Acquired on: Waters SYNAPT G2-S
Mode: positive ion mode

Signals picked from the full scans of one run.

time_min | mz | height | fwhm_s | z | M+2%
2.82 | 247.094 | 1.5e3 | 20 | - | -
2.82 | 145.030 | 1.3e3 | 25 | - | -
2.82 | 337.162 | 1.1e3 | 29 | - | -
2.90 | 295.151 | 2.1e3 | 15 | - | -
2.90 | 489.191 | 1.7e3 | 29 | - | -
2.90 | 227.107 | 1.1e3 | 33 | - | -
2.90 | 325.161 | 1.1e3 | 24 | - | -
2.90 | 283.151 | 7.4e2 | 25 | - | -
2.96 | 370.128 | 1.4e3 | 24 | - | -
2.96 | 201.164 | 1.2e3 | 37 | - | -
2.96 | 194.118 | 8.7e2 | 86 | - | -
2.96 | 151.112 | 7.4e2 | 82 | - | -
3.01 | 209.079 | 2.0e3 | 20 | - | -
3.01 | 140.068 | 1.9e3 | 69 | - | -
3.01 | 357.114 | 1.3e3 | 41 | - | -
3.01 | 217.122 | 1.2e3 | 57 | - | -
3.01 | 311.182 | 1.1e3 | 28 | - | -
3.01 | 175.148 | 1.0e3 | 49 | - | -
3.01 | 209.153 | 1.0e3 | 46 | - | -
3.01 | 309.166 | 7.4e2 | 57 | - | -
3.01 | 136.931 | 6.4e2 | 81 | - | -
3.09 | 469.167 | 1.3e3 | 24 | - | -
3.09 | 467.152 | 7.3e2 | 40 | - | -
3.09 | 455.186 | 5.7e2 | 74 | - | -
3.09 | 353.138 | 4.4e2 | 25 | - | -
3.15 | 128.062 | 2.2e3 | 17 | - | -
3.15 | 189.053 | 2.0e3 | 17 | - | -
3.15 | 173.132 | 1.4e3 | 45 | - | -
3.15 | 297.166 | 1.2e3 | 20 | - | -
3.15 | 411.162 | 1.1e3 | 25 | - | -
3.15 | 181.071 | 6.4e2 | 53 | - | -
3.23 | 465.171 | 2.1e3 | 17 | - | -
3.23 | 219.138 | 2.1e3 | 21 | - | -
3.23 | 249.148 | 2.0e3 | 25 | - | -
3.23 | 231.138 | 1.9e3 | 28 | - | -
3.23 | 253.141 | 9.4e2 | 40 | - | -
3.23 | 306.135 | 6.0e2 | 37 | - | -
3.29 | 146.060 | 2.3e3 | 20 | - | -
3.29 | 253.105 | 1.9e3 | 57 | - | -
3.29 | 253.181 | 1.1e3 | 24 | - | -
